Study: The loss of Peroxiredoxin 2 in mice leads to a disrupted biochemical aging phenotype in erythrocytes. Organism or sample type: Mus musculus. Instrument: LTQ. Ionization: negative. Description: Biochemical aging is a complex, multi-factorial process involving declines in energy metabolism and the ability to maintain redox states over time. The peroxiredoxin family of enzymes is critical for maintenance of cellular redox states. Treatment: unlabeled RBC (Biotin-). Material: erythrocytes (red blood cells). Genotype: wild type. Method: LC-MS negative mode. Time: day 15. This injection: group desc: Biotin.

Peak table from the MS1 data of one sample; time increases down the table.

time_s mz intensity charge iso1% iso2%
347 282.4 9.3e3 - - -
347 807.4 8.9e3 - - -
347 822.3 8.4e3 - - -
347 741.6 7.5e3 - - -
347 174.1 6.9e3 - - -
347 818.3 6.6e3 - - -
347 357.4 5.6e3 - - -
347 804.4 5.0e3 - - -
347 485.0 4.7e3 - - -
347 653.5 4.6e3 - - -
347 142.2 4.6e3 - - -
347 558.3 4.0e3 - - -
347 273.2 3.2e3 - - -
348 150.2 1.1e4 - - -
348 664.5 6.5e3 - - -
348 461.3 5.8e3 - - -
348 422.4 4.9e3 - - -
348 574.7 3.8e3 - - -
348 903.6 3.5e3 - - -
348 615.4 2.7e3 - - -
348 260.1 2.4e3 - - -
348 845.5 9.5e3 - - -
348 886.6 9.0e3 - - -
348 211.2 8.7e3 - - -
348 300.4 7.4e3 - - -
348 327.4 6.9e3 - - -
348 652.7 5.4e3 - - -
348 265.3 4.8e3 - - -
348 724.6 4.5e3 - - -
348 566.5 3.3e3 - - -
348 337.4 3.1e3 - - -
348 366.4 2.9e3 - - -
348 542.1 1.9e3 - - -
348 662.9 7.9e3 - - -
348 688.8 7.3e3 - - -
348 661.9 7.1e3 - - -
348 535.8 7.0e3 - - -
348 231.2 5.7e3 - - -
348 707.2 5.1e3 - - -
348 612.6 4.4e3 - - -
348 275.0 4.0e3 - - -
348 204.2 3.5e3 - - -
348 376.4 3.0e3 - - -
348 866.6 3.0e3 - - -
349 697.0 9.1e3 - - -
349 506.7 8.0e3 - - -
349 226.3 4.6e3 - - -
349 386.7 3.8e3 - - -
349 771.6 2.8e3 - - -
349 288.5 2.5e3 - - -
349 690.0 1.1e4 - - -
349 233.2 1.1e4 - - -
349 561.6 8.9e3 - - -
349 710.2 7.6e3 - - -
349 120.2 7.4e3 - - -
349 455.6 6.0e3 - - -
349 721.4 5.9e3 - - -
349 743.5 5.4e3 - - -
349 202.2 3.9e3 - - -
349 140.2 2.5e3 - - -
349 830.4 6.8e3 - - -
349 802.6 6.1e3 - - -
349 709.0 5.7e3 - - -
349 430.1 5.3e3 - - -
349 428.3 5.0e3 - - -
349 371.2 4.4e3 - - -
349 904.8 4.3e3 1 75 -
349 610.3 4.3e3 - - -
349 410.8 4.2e3 - - -
349 606.2 3.2e3 - - -
349 247.3 2.9e3 - - -
349 266.5 2.5e3 - - -
349 584.3 2.2e3 - - -
350 764.2 1.3e4 - - -
350 451.4 1.2e4 - - -
350 399.4 1.1e4 - - -
350 396.6 9.2e3 - - -
350 746.5 8.5e3 - - -
350 323.4 5.1e3 - - -
350 268.2 4.7e3 - - -
350 678.8 4.7e3 - - -
350 304.4 3.0e3 - - -
350 500.6 1.7e3 - - -
350 564.6 9.8e3 1 55 -
350 463.2 5.2e3 - - -
350 280.4 4.4e3 - - -
350 491.4 3.0e3 - - -
350 377.9 1.9e3 - - -
351 662.6 1.2e4 - - -
351 739.5 1.2e4 - - -
351 676.6 1.1e4 - - -
351 658.7 1.0e4 - - -
351 747.5 7.9e3 - - -
351 636.7 5.9e3 - - -
351 632.6 4.8e3 - - -
351 752.4 4.3e3 - - -
351 385.3 4.1e3 - - -
351 883.6 4.0e3 - - -
351 414.4 3.3e3 - - -
351 102.2 9.0e3 - - -
351 141.2 7.4e3 - - -
351 354.3 6.3e3 - - -
351 611.3 6.0e3 - - -
351 507.3 5.6e3 - - -
351 126.2 5.1e3 - - -
351 400.2 5.0e3 - - -
351 596.6 4.1e3 1 60 -
351 426.7 4.1e3 - - -
351 192.4 3.9e3 - - -
351 639.6 3.7e3 - - -
351 501.3 3.4e3 - - -
351 306.2 2.9e3 - - -
351 224.1 2.3e3 - - -
352 518.5 1.0e4 - - -
352 692.1 7.6e3 - - -
352 690.5 7.2e3 - - -
352 402.4 6.8e3 - - -
352 849.4 6.1e3 - - -
352 461.4 4.0e3 - - -
352 735.3 3.9e3 - - -
352 579.3 3.7e3 - - -
352 669.0 3.4e3 - - -
352 407.6 7.4e3 - - -
352 746.5 6.2e3 - - -
352 824.2 5.0e3 - - -
352 356.4 4.8e3 - - -
352 394.2 4.7e3 - - -
352 680.3 4.4e3 - - -
352 696.4 3.6e3 - - -
352 852.5 3.6e3 - - -
352 901.7 3.4e3 - - -
352 621.6 1.3e4 - - -
352 355.2 1.1e4 - - -
352 279.3 1.1e4 - - -
352 410.5 7.8e3 - - -
352 296.5 7.2e3 - - -
352 619.8 6.6e3 - - -
352 732.7 5.8e3 - - -
352 307.3 4.8e3 - - -
352 130.2 4.6e3 - - -
352 260.0 4.5e3 - - -
352 623.8 3.8e3 - - -
352 853.6 3.5e3 - - -
352 521.4 3.1e3 - - -
352 275.5 3.0e3 - - -
352 441.6 2.8e3 - - -
352 770.6 2.3e3 - - -
353 398.9 1.2e4 - - -
353 857.3 1.0e4 - - -
353 460.5 8.4e3 - - -
353 848.3 8.0e3 - - -
353 395.4 7.7e3 - - -
353 890.2 7.4e3 - - -
353 111.2 6.6e3 - - -
353 508.5 5.7e3 - - -
353 863.7 5.3e3 - - -
353 693.3 4.0e3 - - -
353 454.4 3.4e3 - - -
353 704.6 2.4e3 - - -
353 498.6 2.3e3 - - -
353 659.1 1.0e4 - - -
353 709.7 9.3e3 - - -
353 379.3 7.1e3 - - -
353 436.4 6.6e3 - - -
353 177.1 6.5e3 - - -
353 348.5 6.4e3 - - -
353 707.8 6.0e3 - - -
353 225.2 6.0e3 - - -
353 677.6 5.9e3 - - -
353 358.4 4.9e3 - - -
353 929.7 3.7e3 - - -
353 336.4 3.0e3 - - -
353 657.8 2.9e3 - - -
353 469.4 2.8e3 - - -
354 663.8 7.7e3 - - -
354 720.6 7.3e3 - - -
354 354.6 5.5e3 - - -
354 509.7 5.3e3 - - -
354 431.4 5.1e3 - - -
354 505.1 4.8e3 - - -
354 706.6 4.5e3 - - -
354 542.3 3.9e3 - - -
354 380.3 3.7e3 - - -
354 753.6 3.5e3 - - -
354 543.0 3.2e3 - - -
354 606.9 3.0e3 - - -
354 266.4 2.5e3 - - -
354 197.2 7.3e3 - - -
354 813.5 7.2e3 - - -
354 267.3 6.1e3 - - -
354 675.8 5.4e3 - - -
354 422.5 3.9e3 - - -
354 362.4 2.6e3 - - -
354 371.5 2.3e3 - - -
355 119.1 8.8e3 - - -
355 114.2 7.1e3 - - -
355 723.0 6.9e3 - - -
355 251.3 6.2e3 - - -
355 582.7 5.2e3 - - -
355 421.4 5.1e3 - - -
355 571.2 5.0e3 - - -
355 596.2 4.9e3 - - -
355 490.6 3.1e3 - - -
355 751.4 2.8e3 - - -
355 671.1 1.8e3 - - -
355 693.6 1.0e4 - - -
355 257.3 7.5e3 - - -
355 880.1 6.8e3 - - -
355 357.2 6.6e3 - - -
355 660.0 6.0e3 - - -
355 467.4 5.2e3 - - -
355 493.1 3.9e3 - - -
355 376.3 3.6e3 - - -
355 479.4 2.5e3 - - -
355 599.2 2.5e3 - - -
355 432.5 1.9e3 - - -
355 506.4 1.2e4 - - -
355 689.6 8.5e3 - - -
355 372.6 7.4e3 - - -
355 416.7 7.3e3 - - -
355 466.5 5.5e3 - - -
355 342.5 4.9e3 - - -
355 864.6 4.8e3 - - -
355 870.5 4.7e3 - - -
355 234.3 2.9e3 - - -
356 397.5 1.2e4 - - -
356 645.7 9.9e3 - - -
356 475.5 8.7e3 - - -
356 872.7 6.7e3 - - -
356 462.3 5.5e3 - - -
356 578.7 4.6e3 - - -
356 389.6 2.9e3 - - -
356 888.1 8.6e3 - - -
356 462.6 8.0e3 - - -
356 464.4 7.7e3 - - -
356 868.1 6.7e3 - - -
356 258.5 6.6e3 - - -
356 419.7 6.6e3 - - -
356 819.2 6.4e3 - - -
356 438.5 6.4e3 - - -
356 310.4 3.4e3 - - -
356 377.3 3.3e3 - - -
356 390.4 3.3e3 - - -
357 691.6 9.6e3 - - -
357 232.2 8.1e3 - - -
357 721.5 6.3e3 - - -
357 662.8 6.3e3 - - -
357 463.5 5.1e3 - - -
357 369.3 4.6e3 - - -
357 703.7 4.3e3 - - -
357 779.3 3.3e3 - - -
357 625.8 3.1e3 - - -
357 460.2 9.2e3 - - -
357 828.3 7.9e3 1 72 -
357 680.8 7.7e3 - - -
357 392.6 6.8e3 - - -
357 689.0 6.5e3 - - -
357 725.4 4.6e3 - - -
357 771.6 4.4e3 - - -
357 401.9 4.2e3 - - -
357 611.8 3.1e3 - - -
357 903.6 2.8e3 - - -
357 428.2 2.5e3 - - -
357 602.8 2.1e3 - - -
357 804.0 6.6e3 - - -
357 616.6 6.3e3 - - -
357 678.0 5.1e3 - - -
358 592.6 8.4e3 - - -
358 337.1 7.6e3 - - -
358 855.7 5.9e3 - - -
358 262.3 5.2e3 - - -
358 661.8 5.0e3 - - -
358 696.2 4.5e3 - - -
358 608.7 3.8e3 - - -
358 354.2 3.0e3 - - -
358 904.7 2.9e3 - - -
358 378.1 2.2e3 - - -
358 879.9 1.2e4 1 60 -
358 659.6 1.1e4 - - -
358 596.1 1.1e4 - - -
358 250.3 9.5e3 - - -
358 634.6 8.6e3 - - -
358 419.5 8.2e3 - - -
358 201.2 7.8e3 - - -
358 709.0 6.9e3 - - -
358 795.6 6.4e3 - - -
358 154.2 5.9e3 - - -
358 883.2 4.4e3 - - -
358 596.8 4.1e3 - - -
358 504.7 3.6e3 - - -
358 322.5 3.4e3 - - -
358 194.2 3.4e3 - - -
358 606.2 3.3e3 - - -
358 745.7 3.2e3 - - -
358 653.6 3.0e3 - - -
358 306.4 2.8e3 - - -
358 497.3 2.4e3 - - -
359 582.3 1.3e4 - - -
359 837.9 6.7e3 - - -
359 796.5 6.6e3 1 53 -
359 622.7 6.4e3 - - -
359 889.6 6.3e3 - - -
359 830.4 5.9e3 - - -
359 639.8 4.8e3 - - -
359 520.6 4.7e3 - - -
359 749.4 4.4e3 - - -
359 247.2 3.9e3 - - -
359 428.7 3.7e3 - - -
359 302.4 3.3e3 - - -
359 844.1 7.7e3 - - -
359 821.3 5.8e3 - - -
359 401.4 5.1e3 - - -
359 507.7 5.0e3 - - -
359 787.6 4.7e3 - - -
359 677.4 4.2e3 - - -
359 451.3 3.2e3 - - -
359 394.3 3.1e3 - - -
359 753.6 3.0e3 - - -
359 478.1 2.4e3 - - -
360 473.3 9.9e3 - - -
360 356.8 9.6e3 - - -
360 866.0 8.2e3 1 68 -
360 400.5 8.1e3 - - -
360 694.0 6.1e3 - - -
360 804.3 5.8e3 - - -
360 441.6 5.2e3 - - -
360 690.0 5.0e3 - - -
360 508.6 5.0e3 - - -
360 287.3 4.9e3 - - -
360 416.3 4.4e3 - - -
360 455.9 2.8e3 - - -
360 452.9 2.4e3 - - -
360 662.9 7.9e3 - - -
360 499.5 6.3e3 - - -
360 664.0 6.2e3 - - -
360 692.7 5.4e3 - - -
360 681.7 4.8e3 - - -
360 280.5 4.6e3 - - -
360 218.3 3.7e3 - - -
360 528.5 1.7e3 - - -
360 694.5 9.7e3 - - -
360 418.5 8.9e3 - - -
360 354.6 8.0e3 - - -
360 399.4 5.9e3 - - -
360 355.5 4.7e3 - - -
360 444.2 4.1e3 - - -
360 854.4 4.1e3 - - -
360 294.2 4.0e3 - - -
360 263.2 3.9e3 - - -
360 768.6 3.4e3 - - -
360 850.2 3.2e3 - - -
360 623.6 3.1e3 - - -
360 489.3 2.2e3 - - -
361 326.4 6.5e3 - - -
361 225.2 5.8e3 - - -
361 554.5 5.1e3 - - -
361 655.1 4.4e3 - - -
361 391.5 3.7e3 - - -
361 907.2 3.4e3 - - -
361 366.5 3.3e3 - - -
361 732.7 3.1e3 - - -
361 697.2 2.8e3 - - -
361 521.5 2.7e3 - - -
361 523.2 2.7e3 - - -
361 907.8 7.3e3 - - -
361 689.4 6.4e3 - - -
361 779.9 5.7e3 - - -
361 375.4 5.7e3 - - -
361 538.6 5.7e3 - - -
361 682.9 5.2e3 - - -
361 196.2 4.7e3 - - -
361 440.7 3.9e3 - - -
361 335.4 2.9e3 - - -
361 235.2 2.6e3 - - -
361 633.6 2.4e3 - - -
361 640.7 2.2e3 - - -
362 395.5 1.2e4 - - -
362 398.6 9.7e3 - - -
362 651.7 6.2e3 - - -
362 863.5 6.0e3 - - -
362 501.2 5.5e3 - - -
362 674.7 5.4e3 - - -
362 463.5 5.0e3 - - -
362 275.2 3.4e3 - - -
362 234.1 2.2e3 - - -
362 134.2 1.1e4 - - -
362 506.0 9.4e3 - - -
362 723.6 8.7e3 - - -
362 767.5 8.4e3 - - -
362 477.5 5.7e3 - - -
362 776.9 4.6e3 - - -
362 433.4 4.3e3 - - -
362 140.3 4.2e3 - - -
362 456.3 3.7e3 - - -
362 449.4 2.8e3 - - -
362 798.5 2.0e3 - - -
363 198.1 1.1e4 - - -
363 637.7 6.7e3 - - -
363 866.6 6.4e3 - - -
363 708.9 5.7e3 - - -
